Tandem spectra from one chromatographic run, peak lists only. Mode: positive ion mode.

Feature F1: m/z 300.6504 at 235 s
184.0746 (100), 291.1283 (69), 240.1018 (50), 194.9140 (36), 236.1041 (31), 112.9936 (30), 214.2466 (30), 223.0304 (30), 240.0796 (30), 273.9979 (30), 148.9788 (29), 218.0457 (28), 164.9977 (27), 234.8751 (27), 252.9768 (27), 77.0085 (26), 91.0527 (25), 180.9583 (24), 265.1814 (24), 272.9676 (24), 299.1323 (24), 140.9171 (22)

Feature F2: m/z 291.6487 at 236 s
184.0729 (100), 208.9920 (53), 228.9818 (51), 253.0992 (51), 104.1114 (49), 149.0127 (49), 112.9946 (42), 226.0254 (42), 244.0349 (41), 290.1228 (38), 133.1760 (36), 180.9621 (35), 95.0841 (34), 198.9722 (34), 216.9615 (34), 236.2224 (34), 268.1704 (34), 270.0410 (30), 240.0998 (28), 278.0312 (27), 130.9990 (26), 157.0287 (26)

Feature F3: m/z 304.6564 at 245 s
184.0779 (100), 228.9796 (93), 154.9424 (73), 240.1000 (67), 135.9256 (65), 278.9712 (58), 104.1115 (53), 136.9297 (52), 232.9530 (48), 125.0001 (47), 162.9406 (47), 177.0894 (47), 262.9967 (45), 127.1119 (43), 158.9276 (43), 272.9872 (43), 232.8417 (42), 278.1736 (42), 198.9664 (38), 210.9663 (37), 241.1054 (37), 270.0114 (37)

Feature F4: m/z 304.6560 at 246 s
184.0701 (100), 240.1069 (91), 104.1042 (84), 141.0685 (84), 208.0064 (81), 268.1398 (74), 131.0014 (67), 282.0182 (58), 261.8997 (56), 264.8944 (53), 164.0175 (51), 268.2271 (47), 277.1365 (44), 301.1621 (44), 95.0706 (40), 153.0894 (40), 260.9864 (40), 198.9177 (37), 302.9005 (30)

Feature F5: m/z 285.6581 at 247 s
184.0752 (100), 277.1557 (65), 226.2219 (41), 104.1088 (41), 228.9732 (36), 276.8661 (29), 172.9516 (27), 267.9186 (27), 276.7900 (27), 251.1443 (23), 210.9683 (21), 267.8841 (19), 268.1550 (18), 162.9466 (17), 112.9889 (17), 149.0108 (17), 167.0460 (17), 240.1088 (16), 139.0223 (16), 244.0291 (16), 267.8565 (16), 111.1185 (15)

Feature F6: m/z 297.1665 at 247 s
277.1553 (100), 184.0733 (66), 294.1440 (64), 286.1630 (63), 199.9381 (54), 240.1053 (43), 282.0131 (39), 123.1160 (38), 136.9314 (35), 196.9282 (34), 274.0364 (33), 295.1604 (33), 95.0826 (32), 260.0465 (30), 270.9652 (28), 293.1496 (27), 221.9971 (26), 288.1656 (26), 104.1075 (24), 256.0036 (24), 293.8189 (24), 121.0999 (24)

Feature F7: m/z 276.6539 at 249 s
180.9593 (100), 162.9465 (69), 104.1083 (66), 86.0994 (62), 184.0744 (60), 125.0004 (54), 139.0311 (51), 131.0021 (45), 192.9581 (40), 176.9469 (39), 139.0041 (36), 256.0124 (34), 109.1071 (32), 170.9138 (32), 274.0264 (32), 190.9685 (31), 258.0419 (31), 158.1875 (30), 162.0771 (30), 239.0143 (30), 184.0371 (29), 241.1031 (29)

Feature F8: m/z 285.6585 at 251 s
184.0761 (100), 277.1548 (67), 104.1083 (46), 268.1457 (45), 103.8472 (31), 136.9312 (31), 131.0017 (30), 198.9715 (29), 210.9697 (29), 139.0361 (26), 167.0412 (26), 240.0303 (26), 276.7992 (26), 153.9370 (24), 224.1058 (23), 276.8971 (23), 240.9975 (22), 174.9874 (21), 261.8700 (19), 228.9737 (19), 267.1732 (19), 270.0476 (19)

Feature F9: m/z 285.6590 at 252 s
136.9325 (100), 104.1110 (78), 184.0738 (67), 131.0015 (56), 277.1563 (53), 240.0971 (49), 198.9771 (48), 243.1338 (45), 247.1129 (43), 172.9530 (40), 275.1491 (36), 165.0304 (35), 125.0604 (34), 158.0435 (34), 216.9835 (34), 180.9579 (33), 168.9502 (30), 273.1456 (29), 113.0577 (28), 242.2754 (28), 272.9797 (28), 133.9735 (27)

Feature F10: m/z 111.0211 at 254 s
99.0147 (100), 97.0085 (85), 106.0171 (85), 96.0092 (78), 87.0044 (52), 97.0291 (27), 88.0042 (25), 97.9997 (23), 83.9985 (20), 79.0017 (19), 107.0118 (18), 109.0203 (14)

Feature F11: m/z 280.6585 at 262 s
104.1104 (100), 184.0754 (94), 149.0146 (55), 210.9721 (44), 198.9707 (40), 163.0183 (37), 125.0017 (35), 228.9795 (35), 118.9231 (32), 134.8246 (32), 216.9775 (32), 180.9568 (30), 130.9970 (27), 236.0842 (27), 197.9158 (25), 154.9390 (23), 95.0888 (23), 240.0996 (23), 125.0945 (22), 166.9968 (22), 208.0501 (22), 121.1051 (21)

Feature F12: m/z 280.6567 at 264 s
184.0709 (100), 149.0139 (65), 216.9790 (53), 104.1080 (49), 198.9682 (48), 86.0936 (38), 194.0913 (36), 150.1465 (34), 258.9985 (32), 240.0975 (30), 199.0956 (29), 203.1618 (29), 273.0167 (29), 158.0395 (27), 167.0444 (27), 200.0249 (26), 269.0485 (26), 112.0865 (25), 157.1893 (25), 105.1129 (24), 233.9375 (24), 180.9630 (23)

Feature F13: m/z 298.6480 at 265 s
290.1621 (100), 184.0747 (56), 250.9402 (48), 288.0150 (33), 284.9016 (32), 280.8611 (31), 243.2099 (28), 272.9307 (28), 261.9686 (26), 251.9158 (25), 86.0895 (24), 118.9230 (24), 238.0927 (23), 274.9400 (23), 278.9559 (20), 244.9239 (19), 216.9828 (18), 261.1032 (18), 256.9041 (17), 151.8614 (15), 200.9438 (15), 210.9564 (13)

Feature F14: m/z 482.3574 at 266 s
482.3622 (100), 480.3441 (59), 104.1084 (55), 124.9996 (9), 184.0730 (9), 480.3062 (8), 480.7756 (7), 426.1010 (7), 202.8719 (6), 287.1441 (6), 445.5112 (6), 211.0567 (6), 217.0720 (6), 287.0522 (6), 223.0219 (5), 240.0556 (5), 270.2630 (5), 419.1518 (5), 464.9970 (5), 266.2485 (5), 324.2438 (5), 329.8140 (5)

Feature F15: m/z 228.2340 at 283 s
228.2327 (100), 204.0363 (18), 204.9908 (15), 187.9875 (13), 115.9664 (12), 181.9752 (11), 163.0011 (11), 165.9686 (9), 121.9754 (9), 141.1229 (9), 145.9318 (8), 169.0050 (8), 133.9750 (8), 186.9472 (8), 163.9351 (8), 152.0819 (6), 118.9848 (5), 164.9624 (5)

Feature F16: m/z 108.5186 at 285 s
87.0043 (100), 98.0176 (83), 77.0018 (81), 105.0135 (26)

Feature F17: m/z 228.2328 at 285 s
228.2359 (100), 196.9734 (7), 186.9561 (6), 186.9816 (6), 134.9845 (6), 169.8605 (5), 143.0137 (5), 162.0090 (5), 164.1806 (4), 206.0051 (4), 223.9707 (4), 127.9756 (4), 204.9598 (4), 116.9732 (4), 205.0004 (4), 115.9667 (4), 184.9910 (3), 101.9798 (3), 119.9525 (2), 181.2003 (2), 200.9401 (2)

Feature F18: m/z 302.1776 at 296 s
300.2326 (100), 184.0765 (65), 291.1767 (37), 240.0997 (30), 281.7904 (25), 299.6711 (24), 198.9682 (19), 282.8905 (18), 166.0623 (18), 184.0520 (18), 241.1065 (17), 124.9967 (17), 228.9854 (16), 242.0092 (16), 162.9043 (16), 282.1063 (16), 136.9352 (15), 186.9825 (15), 300.1778 (15), 188.9751 (15), 270.1534 (15), 167.0444 (14)

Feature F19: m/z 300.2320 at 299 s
279.1467 (100), 210.9736 (91), 190.9697 (53), 261.0655 (47), 83.0842 (42), 228.9705 (41), 260.9327 (38), 252.9435 (37), 189.1108 (34), 279.2172 (33), 248.8817 (32), 136.9317 (31), 197.1864 (29), 125.0953 (28), 158.9287 (28), 241.1117 (27), 287.1841 (27), 240.0792 (25), 297.9350 (25), 184.0674 (24), 135.0091 (23), 199.9768 (21)

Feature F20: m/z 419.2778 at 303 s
419.2771 (100), 367.1947 (15), 140.0704 (6), 417.3797 (4), 293.1324 (4), 370.8595 (4), 396.1137 (4), 328.8503 (3), 139.0111 (3), 337.3991 (3), 355.8813 (3), 125.0012 (3), 129.0979 (3), 417.1391 (3), 319.1163 (3), 372.8483 (3), 405.9931 (3), 359.2841 (2), 130.0923 (2), 199.0299 (2), 287.1501 (2), 328.8753 (2)

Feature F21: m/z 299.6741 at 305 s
299.6760 (100), 291.1674 (38), 184.0764 (25), 133.0998 (12), 296.0602 (11), 180.9686 (11), 282.1597 (10), 287.1515 (10), 216.9795 (9), 204.9678 (8), 257.2511 (8), 290.8679 (8), 118.9189 (8), 132.0089 (8), 195.1775 (8), 274.9258 (8), 112.9920 (7), 281.0269 (7), 172.9510 (7), 178.0522 (7), 284.2200 (7), 290.7888 (7)

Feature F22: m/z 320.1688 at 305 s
299.6740 (100), 291.1729 (51), 184.0751 (50), 240.1041 (38), 311.1971 (36), 118.9179 (27), 282.1715 (24), 294.9816 (23), 314.0650 (21), 300.1839 (20), 111.1169 (19), 310.1503 (19), 270.0893 (16), 290.9115 (16), 295.8849 (16), 192.9577 (15), 195.1410 (15), 212.9490 (15), 272.8611 (15), 292.6862 (15), 266.0922 (14), 272.1692 (14)

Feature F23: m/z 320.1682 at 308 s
299.6720 (100), 291.1699 (46), 308.6628 (45), 184.0700 (35), 311.1853 (22), 136.9306 (15), 270.1436 (14), 212.9762 (14), 224.1048 (14), 282.1679 (14), 256.0305 (13), 277.1781 (12), 315.0324 (12), 300.1778 (11), 172.9650 (11), 269.1511 (11), 154.9418 (10), 158.0295 (10), 192.9613 (10), 298.1614 (10), 309.1616 (10), 203.1326 (10)

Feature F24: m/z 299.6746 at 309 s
291.1717 (100), 299.6730 (99), 184.0737 (43), 180.9599 (20), 228.9810 (20), 198.9677 (19), 136.9308 (17), 290.8554 (14), 290.9210 (13), 104.1074 (12), 118.9210 (11), 112.9926 (10), 158.0392 (8), 240.1020 (8), 290.1243 (8), 293.6769 (8), 298.1591 (8), 281.9032 (8), 109.0919 (8), 118.9636 (8), 244.0313 (8), 167.0286 (7)

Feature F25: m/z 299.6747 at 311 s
299.6728 (100), 291.1677 (65), 184.0744 (49), 251.9122 (29), 180.9601 (28), 283.0688 (25), 166.9536 (23), 295.7300 (23), 173.1355 (22), 133.9298 (21), 238.8924 (21), 269.9175 (19), 282.2097 (18), 291.6802 (16), 296.9406 (16), 126.0454 (16), 253.9020 (16), 275.9183 (16), 112.9912 (15), 198.9921 (15), 296.0527 (13), 130.9968 (12)

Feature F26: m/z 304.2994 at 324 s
304.2958 (100), 187.1463 (8), 262.1807 (8), 220.9163 (8), 167.9519 (7), 263.8841 (7), 211.8652 (7), 183.0471 (7), 162.0081 (6), 204.9908 (6), 242.2585 (6), 267.2074 (5), 243.9661 (5), 218.9128 (5), 262.0721 (5), 287.2397 (5), 143.9979 (4), 198.9734 (4), 248.2050 (4), 276.8211 (4), 286.1328 (4), 182.1582 (4)

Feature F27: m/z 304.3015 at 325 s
304.2990 (100), 175.0348 (14), 229.0157 (14), 128.1509 (14), 170.9700 (14), 243.2482 (13), 251.0738 (11), 235.8828 (11), 189.0110 (11), 221.8756 (11), 183.1726 (10), 192.9193 (10), 253.8426 (10), 109.1018 (9), 147.1161 (9), 197.9067 (9), 236.9247 (9), 266.8839 (9), 80.0472 (8), 166.9400 (8), 181.0856 (8), 203.8789 (8)

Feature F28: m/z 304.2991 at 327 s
304.3013 (100), 196.0463 (11), 291.6794 (7), 115.0499 (7), 209.1568 (5), 181.9413 (5), 242.9129 (5), 119.0880 (4), 230.8711 (4), 242.2610 (4), 243.2406 (2)

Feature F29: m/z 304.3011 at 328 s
304.3004 (100), 265.8672 (13), 220.9638 (12), 274.0075 (12), 80.0497 (10), 224.8035 (10), 203.1806 (9), 279.9077 (9), 187.1481 (9), 249.1117 (8), 276.8537 (8), 298.9221 (8), 175.1528 (7), 153.0020 (5), 170.9121 (5), 268.9662 (5), 275.0898 (4)

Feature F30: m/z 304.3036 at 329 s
304.3014 (100), 242.2511 (13), 255.7800 (10), 255.9435 (9), 86.0954 (8), 294.9138 (8), 203.0754 (7), 180.0817 (7), 280.9509 (7), 296.8237 (7), 171.9549 (6), 210.9285 (6), 262.8310 (6), 237.9052 (6), 239.9275 (6), 241.9180 (6), 128.9898 (5), 151.1453 (5), 266.2404 (5), 281.9008 (5), 290.9055 (5), 216.0539 (5)

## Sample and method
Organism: Mus musculus
MS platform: Bruker impact HD (Q-TOF)
Preparation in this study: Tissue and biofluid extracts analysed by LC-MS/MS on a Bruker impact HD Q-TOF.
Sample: time: embryonic day 17.5; material: serum; treatment: poly(I:C) (maternal immune stimulation)
Title: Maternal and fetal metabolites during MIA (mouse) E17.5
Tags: Microbiome, pregnancy, fetomaternal
